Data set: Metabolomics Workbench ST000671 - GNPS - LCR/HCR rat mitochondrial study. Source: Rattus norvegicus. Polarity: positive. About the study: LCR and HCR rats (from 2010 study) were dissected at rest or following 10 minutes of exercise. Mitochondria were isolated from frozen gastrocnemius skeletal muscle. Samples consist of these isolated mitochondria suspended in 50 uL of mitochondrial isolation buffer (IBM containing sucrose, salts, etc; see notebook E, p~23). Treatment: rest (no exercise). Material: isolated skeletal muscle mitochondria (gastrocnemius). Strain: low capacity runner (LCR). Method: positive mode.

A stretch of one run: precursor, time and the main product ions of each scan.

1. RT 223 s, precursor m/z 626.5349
{"mz_array": [626.5361,88.1131,88.0738],
 "intensity_array": [100.0,28.8,1.0]}

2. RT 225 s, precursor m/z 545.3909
{"mz_array": [545.3949,233.1888,121.0621,165.0874,277.2233,57.0747,259.2077,227.0852,135.0815,135.1159,277.2103,424.7666],
 "intensity_array": [100.0,4.9,4.3,3.0,2.8,2.8,1.9,1.3,1.0,1.0,1.0,0.6]}

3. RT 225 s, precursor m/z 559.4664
{"mz_array": [559.4684,429.3135,430.3177,317.1866,542.4296,318.1916,316.1815,315.1840,166.0944,121.0657,165.0886,541.4420,122.0694,177.1083,428.3080,428.3282,233.1849,277.2164],
 "intensity_array": [100.0,21.4,20.7,15.6,13.8,9.6,9.1,4.6,3.3,3.1,3.1,2.8,2.8,2.4,2.1,1.6,1.2,1.1]}

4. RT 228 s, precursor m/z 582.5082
{"mz_array": [582.5070,88.1128,88.0774],
 "intensity_array": [100.0,36.0,4.2]}

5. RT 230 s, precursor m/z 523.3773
{"mz_array": [523.3790,57.0752,233.1797,165.0900,121.0609],
 "intensity_array": [100.0,3.8,3.4,2.5,1.9]}

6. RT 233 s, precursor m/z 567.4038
{"mz_array": [567.4092,303.2320,277.2154,235.1340,277.2083,491.2712,131.0721,323.1851],
 "intensity_array": [100.0,10.7,7.7,4.7,3.9,3.4,2.6,1.4]}

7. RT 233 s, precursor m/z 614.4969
{"mz_array": [614.4952,485.3439,597.4698,471.3310,359.2043,133.0858,177.0898,291.2295,165.0896,121.0661,209.1143,177.1082,184.0726,100.1100,89.0632,415.2368,133.0648,403.3507],
 "intensity_array": [100.0,17.1,14.9,13.0,10.3,4.2,3.8,3.6,3.1,2.3,2.0,1.9,1.8,1.6,1.5,1.3,1.2,1.2]}

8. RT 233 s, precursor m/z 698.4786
{"mz_array": [698.4689,88.1133,305.2409],
 "intensity_array": [100.0,22.0,1.9]}

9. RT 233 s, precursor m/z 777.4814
{"mz_array": [777.4763,524.2762,219.1728,704.4072,217.1560,648.3328,760.5807,759.5399,686.3766,470.2141,468.2002,163.1100,161.0961,203.1421,179.1219,648.3152,179.1124],
 "intensity_array": [100.0,80.9,78.2,23.9,18.0,18.0,17.7,10.6,10.1,8.4,8.3,4.9,4.9,3.7,3.4,3.3,1.7]}

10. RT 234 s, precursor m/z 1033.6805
{"mz_array": [1033.6802,1033.6039,1033.7625,1033.5707,1033.5359,1034.1716],
 "intensity_array": [100.0,16.2,12.6,6.5,3.2,2.0]}

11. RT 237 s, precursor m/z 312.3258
{"mz_array": [312.3274,183.1029,121.0648,211.1048,57.0735,116.1078],
 "intensity_array": [100.0,23.2,9.4,3.0,2.0,0.6]}

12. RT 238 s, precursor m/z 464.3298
{"mz_array": [464.3291,277.2137,233.1933,321.2370,133.0856,103.0434,165.0860,161.0949,87.0478,147.0862,57.0729,165.0991,135.0858,57.0825,207.1279,163.1111,121.0581],
 "intensity_array": [100.0,13.1,10.4,5.1,3.0,2.3,2.2,2.2,2.1,2.1,1.7,1.5,1.3,0.9,0.8,0.7,0.6]}

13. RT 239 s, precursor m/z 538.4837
{"mz_array": [538.4808,88.1141,88.0773,386.2981],
 "intensity_array": [100.0,26.6,22.3,21.3]}

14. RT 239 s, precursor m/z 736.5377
{"mz_array": [736.5297,719.5068,437.3344,495.2632,607.3914,277.2163,325.2161,675.4868,133.0852,177.1121,563.3354,175.0967,719.5278,205.1026,337.2396,309.1869,265.1667],
 "intensity_array": [100.0,12.5,4.0,2.7,2.3,1.8,1.7,1.5,1.4,1.2,1.1,1.0,0.9,0.6,0.6,0.6,0.5]}

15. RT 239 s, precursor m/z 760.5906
{"mz_array": [760.5883,743.5620,617.4271,133.0866,742.5319,291.2281,631.4395,742.4999,417.3828,184.0714,417.3611,725.5075,631.4200,147.0812,273.1751,485.3341,271.1586,235.1366],
 "intensity_array": [100.0,13.5,3.0,2.9,2.3,1.9,1.4,1.3,1.1,0.9,0.9,0.7,0.7,0.6,0.6,0.6,0.6,0.5]}

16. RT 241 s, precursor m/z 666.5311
{"mz_array": [666.5218,649.4425,100.1100,279.2177,277.2188,133.0862,177.1029,83.0865,322.2382,234.1937,197.0789,179.1278,649.4720,278.2213,561.3926,221.1436],
 "intensity_array": [100.0,39.7,15.8,10.7,8.9,7.2,5.7,4.9,3.8,3.3,3.0,2.9,2.7,2.7,2.5,1.6]}

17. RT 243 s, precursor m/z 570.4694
{"mz_array": [570.4670,441.3148,553.4570,177.0919,427.3097,315.1757,133.0901,335.2610,315.1924,291.2305,371.2106,165.0898,133.0623,121.0633,100.1078,89.0579],
 "intensity_array": [100.0,23.0,14.6,12.9,9.6,5.5,5.4,3.8,3.7,3.5,3.0,2.7,2.4,2.3,1.6,1.0]}

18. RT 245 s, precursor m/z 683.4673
{"mz_array": [683.4651,131.0708,221.1440,319.2573,209.1195],
 "intensity_array": [100.0,3.0,2.9,1.2,1.0]}

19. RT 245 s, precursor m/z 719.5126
{"mz_array": [719.5149,711.0031,702.5060,133.0883,495.3644,177.1080,175.0926,654.9412,89.0622,57.0686,184.0705],
 "intensity_array": [100.0,21.0,7.9,4.1,2.7,1.6,1.6,1.0,0.8,0.6,0.5]}

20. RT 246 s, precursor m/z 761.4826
{"mz_array": [761.4813,219.1741,744.4527,179.1062,688.4020,744.5672,203.1436],
 "intensity_array": [100.0,95.9,8.2,5.2,4.1,3.1,2.1]}

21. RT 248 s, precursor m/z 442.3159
{"mz_array": [442.3203,121.0635,217.9316],
 "intensity_array": [100.0,7.6,5.1]}

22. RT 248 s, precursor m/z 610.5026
{"mz_array": [593.2805,610.5054,211.1667,88.1111,305.2350,537.2394,209.1231,550.2838,277.2123,593.4536,481.1550,57.0724,277.2310,89.0595,211.1807,95.0826,121.0647,223.0505],
 "intensity_array": [100.0,66.6,22.0,18.3,18.2,14.5,11.6,9.8,9.5,7.6,6.8,5.5,5.2,4.9,4.5,4.1,3.4,3.1]}

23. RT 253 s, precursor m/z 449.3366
{"mz_array": [350.3452,227.1970,59.0639,222.9199,222.8093],
 "intensity_array": [100.0,53.7,44.5,26.6,13.3]}

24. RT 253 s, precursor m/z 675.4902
{"mz_array": [675.4886,610.9129,666.9800,177.1133,89.0573,666.9570],
 "intensity_array": [100.0,10.0,9.5,5.0,4.0,3.2]}

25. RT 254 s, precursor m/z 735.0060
{"mz_array": [735.0024,291.1976,277.2159,233.1920,179.0686,121.0665,493.2419,321.2414,147.0829,165.0894,133.0877,135.0423,191.1036,221.1536,341.1898,149.0988],
 "intensity_array": [100.0,7.4,7.0,4.3,4.2,2.6,2.4,2.3,2.2,2.0,1.9,1.9,1.5,1.4,1.3,1.0]}

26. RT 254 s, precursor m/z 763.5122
{"mz_array": [616.1716,594.3486,165.0979,133.0641,469.7839],
 "intensity_array": [100.0,58.9,41.4,37.2,17.5]}

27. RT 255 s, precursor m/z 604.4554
{"mz_array": [587.4357,475.3094,363.1883,587.4180,133.0934,587.3074,325.2277,89.0627,437.3643,213.0957],
 "intensity_array": [100.0,89.4,58.1,45.5,27.8,15.6,11.6,9.1,6.7,4.7]}

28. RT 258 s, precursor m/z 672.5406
{"mz_array": [672.5410,529.3737,655.5145,291.2334,417.3781,403.2244,133.0878,335.2634,121.0666,485.3482,177.1118,403.2476,89.0604,165.0908,229.1654,209.1125,441.3180,265.1690],
 "intensity_array": [100.0,18.2,17.3,2.5,2.2,2.1,1.5,1.4,1.2,1.1,1.0,0.9,0.9,0.8,0.7,0.7,0.6,0.6]}

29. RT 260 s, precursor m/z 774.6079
{"mz_array": [756.5527,184.0739,757.5775,603.4024],
 "intensity_array": [100.0,26.6,4.0,2.3]}

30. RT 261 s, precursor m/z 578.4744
{"mz_array": [578.4712,561.3890,100.1113,449.2591,277.2122,278.2165,279.2292,89.0623,177.1104,179.1176,121.0687,517.3641,178.1215,448.2737,133.0852,165.0992,234.1915,134.0856],
 "intensity_array": [100.0,49.0,23.1,18.1,4.7,3.9,3.6,3.5,3.3,3.1,3.1,2.7,2.6,2.5,2.5,2.3,2.2,2.0]}

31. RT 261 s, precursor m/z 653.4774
{"mz_array": [653.4692,644.9552,588.9026,644.9712,532.8433,636.4431,133.0840,580.3857,213.0923,309.1867,233.1887,57.0723,262.9841,89.0630,133.0672,468.2578],
 "intensity_array": [100.0,21.8,19.6,11.4,11.4,5.3,4.9,3.1,2.5,2.2,1.9,1.6,1.4,1.2,1.0,0.9]}

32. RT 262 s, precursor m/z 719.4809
{"mz_array": [719.4830,568.3480,133.0672,620.4207,277.2137,165.0925,123.0444,121.0637,259.1983,57.0733,447.7942,233.1915],
 "intensity_array": [100.0,3.9,3.1,3.0,2.3,1.6,1.4,1.3,1.3,0.9,0.9,0.6]}

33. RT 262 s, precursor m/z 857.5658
{"mz_array": [857.5706,839.5337,797.4634,89.0666],
 "intensity_array": [100.0,5.9,3.5,1.2]}

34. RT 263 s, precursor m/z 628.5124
{"mz_array": [628.5132,485.3492,611.4888,359.2016,291.2332,485.3203,177.1199,133.0844,611.4319,315.1780,397.2964,165.0894,135.0807,611.4119,165.0964],
 "intensity_array": [100.0,44.5,36.4,12.1,10.2,7.2,4.5,3.6,3.5,3.3,2.8,2.7,2.0,1.8,1.1]}

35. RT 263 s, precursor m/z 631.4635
{"mz_array": [631.4640,622.9583,566.8838,623.4570,566.9157,133.0852,614.4484,265.1149,133.0631,57.0712,177.1088],
 "intensity_array": [100.0,47.5,9.0,5.7,5.4,4.4,3.7,3.7,3.5,2.6,2.0]}

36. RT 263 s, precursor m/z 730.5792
{"mz_array": [730.5797,713.5527,559.3842,601.4308,447.2662,277.2188,133.0917,275.2369,319.2668,89.0624,147.0843,447.2527,431.3741,177.1055,165.0909,88.1135],
 "intensity_array": [100.0,18.4,8.8,8.4,3.6,2.0,1.6,1.3,1.0,1.0,0.9,0.8,0.8,0.8,0.7,0.7]}

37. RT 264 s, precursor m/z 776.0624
{"mz_array": [757.5499,184.0706,758.5868,757.5947,758.5460,277.2156,59.0672],
 "intensity_array": [100.0,27.9,25.0,16.6,12.5,7.5,3.5]}

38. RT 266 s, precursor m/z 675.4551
{"mz_array": [675.4523,338.3436,321.3168,303.3088,277.2172,615.1884,57.0704,337.2802,165.0901,289.2495,121.0628,333.2776,303.2376,89.0601,321.2514,226.1071],
 "intensity_array": [100.0,19.9,2.9,2.2,1.9,1.8,1.4,1.3,1.3,1.2,1.0,1.0,1.0,0.9,0.7,0.5]}

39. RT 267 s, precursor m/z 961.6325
{"mz_array": [961.6301,177.1108],
 "intensity_array": [100.0,2.5]}

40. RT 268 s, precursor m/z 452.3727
{"mz_array": [452.3780,211.1004,211.0890,73.0286,57.0675],
 "intensity_array": [100.0,22.3,7.9,6.2,2.7]}

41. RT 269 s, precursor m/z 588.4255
{"mz_array": [579.4391,239.1064,313.2337,101.0579],
 "intensity_array": [100.0,27.5,15.8,6.0]}

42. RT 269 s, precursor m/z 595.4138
{"mz_array": [275.2379],
 "intensity_array": [100.0]}

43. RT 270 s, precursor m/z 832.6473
{"mz_array": [832.6472,815.6310,647.4353,703.5111,133.0860,573.2688,184.0761,815.4603,177.1119,231.1739,535.3106,232.1818,220.1791,89.0688,219.1766,665.4778,231.1895,221.1466],
 "intensity_array": [100.0,12.8,10.3,5.2,3.7,2.2,2.2,2.1,2.1,1.9,1.7,1.5,1.2,1.0,1.0,1.0,0.8,0.8]}

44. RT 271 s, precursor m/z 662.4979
{"mz_array": [662.4971,645.4785,533.3434,421.2210,245.1878,289.2178,165.0931,277.2141,335.2120,645.4583,221.1134,221.1281,333.2458,87.0504,133.0645,121.0631,177.0885,241.1447],
 "intensity_array": [100.0,19.6,16.7,13.8,2.7,2.4,2.0,1.9,1.8,1.7,1.4,1.4,1.4,1.3,1.3,1.1,0.9,0.9]}

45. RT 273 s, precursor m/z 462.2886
{"mz_array": [427.2538,445.2660,164.9849,261.0841,178.9976,427.2868],
 "intensity_array": [100.0,28.3,12.2,8.4,4.0,3.6]}

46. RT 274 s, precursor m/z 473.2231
{"mz_array": [417.1595,473.2186,147.0203,361.0980,147.1158,165.0315,229.0013,305.0359,210.9925],
 "intensity_array": [100.0,52.7,10.7,10.1,4.3,4.3,3.9,3.4,3.3]}

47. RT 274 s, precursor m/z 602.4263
{"mz_array": [602.4225,121.0660,333.2785,175.1079,321.2478,277.2275,233.1966,133.0866,277.2122,119.0566],
 "intensity_array": [100.0,10.4,9.2,6.7,4.8,2.2,2.1,1.6,1.1,0.7]}

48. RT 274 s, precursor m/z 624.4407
{"mz_array": [624.4388,512.1964,337.1785,568.2586,233.1944,568.2757,567.2610,279.1235,607.3268,333.2822,133.0866,223.0542,599.3882,279.1131,454.1088,454.1329,113.1276,225.1862],
 "intensity_array": [100.0,11.1,4.3,3.6,3.1,3.0,2.7,2.6,2.5,2.5,1.8,1.7,1.7,1.5,1.4,1.4,1.4,1.4]}

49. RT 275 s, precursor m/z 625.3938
{"mz_array": [625.3899,565.2162,233.1878,121.0626,57.0707,119.0839,234.1941,277.2125,623.4452,259.2014,135.0747,71.0840,191.0856,278.2119,209.1209,191.1002],
 "intensity_array": [100.0,12.9,6.9,5.1,3.9,3.6,3.3,3.2,2.4,2.3,1.6,1.6,1.3,0.8,0.7,0.7]}

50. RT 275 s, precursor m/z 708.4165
{"mz_array": [708.4131,88.1132,691.4630,621.2958,277.2143,88.0772,706.1704],
 "intensity_array": [100.0,21.3,2.2,1.3,1.1,1.0,0.7]}

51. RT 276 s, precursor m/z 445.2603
{"mz_array": [428.3119,427.2500,427.3050,316.1895,57.0712,427.2744,427.3619],
 "intensity_array": [100.0,99.8,33.3,28.6,9.1,8.3,8.3]}

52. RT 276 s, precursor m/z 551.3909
{"mz_array": [551.3962,275.2353,57.0755,131.0682],
 "intensity_array": [100.0,5.7,5.2,1.3]}

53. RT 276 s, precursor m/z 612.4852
{"mz_array": [612.4855,101.0610,483.3261,595.3030,595.3289,321.2509,315.1824,539.4266,463.3324,483.3819,595.3564,277.2080],
 "intensity_array": [100.0,6.1,4.5,4.0,3.0,2.9,2.9,2.9,2.6,1.8,1.0,0.7]}

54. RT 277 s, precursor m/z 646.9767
{"mz_array": [291.1972,179.0700,405.1895,277.2165,517.3123,165.0901,121.0645,233.1892,57.0725,253.1420,135.0453,554.3476,333.2766,644.4227,209.1169,133.0852,235.1395,644.3761],
 "intensity_array": [100.0,87.5,79.4,51.8,39.0,32.2,23.2,22.0,15.1,14.3,14.0,13.8,13.2,8.6,7.8,7.8,7.4,7.2]}

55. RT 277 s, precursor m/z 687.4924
{"mz_array": [627.3174,687.4942,646.2980,645.3313,627.2715,646.3262],
 "intensity_array": [100.0,33.9,5.8,4.7,2.9,2.4]}

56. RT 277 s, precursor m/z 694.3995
{"mz_array": [694.3919,621.3094,579.5383,565.2484,74.0970,509.1838,278.2206,279.1100],
 "intensity_array": [100.0,75.8,43.0,12.5,10.4,7.0,3.7,1.6]}

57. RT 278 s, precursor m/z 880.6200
{"mz_array": [880.6096,695.5068,184.0741,862.5508,862.4567,820.4291,277.2136,259.1164,643.2820,165.0889,321.2395,643.3044],
 "intensity_array": [100.0,26.0,2.9,1.0,1.0,1.0,0.9,0.9,0.9,0.7,0.6,0.6]}

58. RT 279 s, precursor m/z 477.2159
{"mz_array": [417.1589,335.1796,279.1105,361.0947,271.2052,223.0512,305.0426,215.1448,477.2193,213.1628,241.0597,159.0845,205.0389,277.1368,261.1089,193.0356,193.0477],
 "intensity_array": [100.0,49.1,25.3,24.9,14.3,11.9,10.0,8.6,8.4,3.9,3.6,3.4,3.0,2.6,2.5,2.1,2.1]}

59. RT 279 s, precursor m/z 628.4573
{"mz_array": [628.4612,593.4183,369.1631,481.2922,405.2675,273.1898,263.1125,133.0676,485.3426,481.3138,161.0556,57.0788,293.1452,273.1764,227.1302,487.3596,477.3473,119.0517],
 "intensity_array": [100.0,21.9,8.9,7.5,6.3,5.6,3.4,3.1,2.4,2.4,1.9,1.4,1.4,1.3,1.2,1.2,1.2,1.2]}

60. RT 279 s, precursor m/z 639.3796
{"mz_array": [622.3132,510.1891,566.2516,509.1864,454.1272,565.2490,223.0524,336.1812,621.3080,453.1252,279.1151,335.1779,280.1185,272.2101,224.0567,271.2068],
 "intensity_array": [100.0,27.8,21.8,8.6,6.8,4.3,4.3,4.1,3.8,3.6,3.4,3.2,2.6,2.5,2.3,2.0]}

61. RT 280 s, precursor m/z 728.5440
{"mz_array": [728.5405,643.2907,627.3188,100.1145,684.2859,184.0679,684.3110,643.3245,641.2547,565.4772,197.1893],
 "intensity_array": [100.0,15.6,3.9,3.4,3.0,2.5,1.6,1.6,1.6,1.5,0.9]}

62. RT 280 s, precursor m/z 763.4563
{"mz_array": [143.1534,763.4527,703.2941,143.1153,703.3210,643.2821],
 "intensity_array": [100.0,53.0,20.7,10.2,9.6,6.0]}

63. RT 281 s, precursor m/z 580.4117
{"mz_array": [580.4126,289.2612,563.3979],
 "intensity_array": [100.0,4.2,3.0]}

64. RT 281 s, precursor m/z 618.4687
{"mz_array": [618.4724,377.1981,489.3116,601.4283,277.2063,177.0870,245.1889,165.0863,601.4507,121.0681,89.0561,195.0967,601.4750,509.1931,183.1026],
 "intensity_array": [100.0,29.2,27.7,21.2,14.4,7.7,6.0,4.9,4.7,4.2,2.7,2.7,2.4,2.2,1.3]}

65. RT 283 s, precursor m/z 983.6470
{"mz_array": [983.6600,362.2440,687.4620],
 "intensity_array": [100.0,7.8,2.2]}

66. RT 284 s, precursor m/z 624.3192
{"mz_array": [624.3195,568.2589,512.1956,511.1919,455.1296,567.2495,224.0550,223.0530,336.1786,456.1295,510.1854,225.0568,337.1826,280.1202,338.1918,509.1938,272.2056,281.1187],
 "intensity_array": [100.0,14.1,13.5,10.6,3.6,3.4,3.0,2.8,2.8,2.7,2.5,2.5,2.3,1.9,1.8,1.8,1.7,1.5]}

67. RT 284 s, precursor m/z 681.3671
{"mz_array": [621.3088,509.1856,565.2486,453.1232,335.1781,681.3706,279.1139,223.0526,271.2050],
 "intensity_array": [100.0,31.2,23.4,8.8,6.5,5.2,4.7,4.3,3.6]}

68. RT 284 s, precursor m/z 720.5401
{"mz_array": [720.5413,100.1135,621.3105,277.2169,83.0871,233.1913,509.1878,565.2502,321.2421,718.1213,479.2643,591.3843,165.0916,209.1187],
 "intensity_array": [100.0,52.2,46.5,8.6,4.2,4.1,3.1,2.8,2.6,2.6,2.4,2.0,1.9,1.8]}

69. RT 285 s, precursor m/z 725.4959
{"mz_array": [725.4952,643.2938,102.1294,684.2290,624.3155,103.1319,623.3221],
 "intensity_array": [100.0,23.9,2.3,1.9,1.4,1.0,0.9]}

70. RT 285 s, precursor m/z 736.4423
{"mz_array": [736.4445,116.1436,622.2915,547.4654,621.3096,131.0758,159.0897,87.0479,116.1066,247.2001,241.1378,133.0856,283.1513,135.0783,197.1310,177.0884],
 "intensity_array": [100.0,58.5,18.4,10.6,10.2,9.9,8.3,6.9,6.1,5.2,5.1,3.8,2.8,2.4,2.3,2.2]}

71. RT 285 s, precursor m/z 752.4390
{"mz_array": [752.4391,132.1384,735.4789,277.2196,321.2485,133.0884,177.1130,265.1683,750.1130,184.0727,735.5153,319.2265,86.0984,441.2691,132.0658,89.0621],
 "intensity_array": [100.0,72.6,38.4,14.3,7.9,7.8,6.4,6.0,4.0,4.0,4.0,3.5,3.4,3.1,2.8,2.8]}

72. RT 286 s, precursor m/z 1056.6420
{"mz_array": [621.3077,638.3359,565.2523,509.1838,419.3105],
 "intensity_array": [100.0,32.2,7.7,4.2,2.2]}

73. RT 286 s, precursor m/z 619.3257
{"mz_array": [509.1837,277.2140,89.0601,184.0712,489.3195,233.1917],
 "intensity_array": [100.0,36.9,15.7,15.0,12.3,8.5]}

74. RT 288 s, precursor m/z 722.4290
{"mz_array": [722.4271,102.1285,621.3105,100.1135,623.3132,101.1139,509.1893],
 "intensity_array": [100.0,17.0,10.0,2.1,1.6,1.2,0.8]}
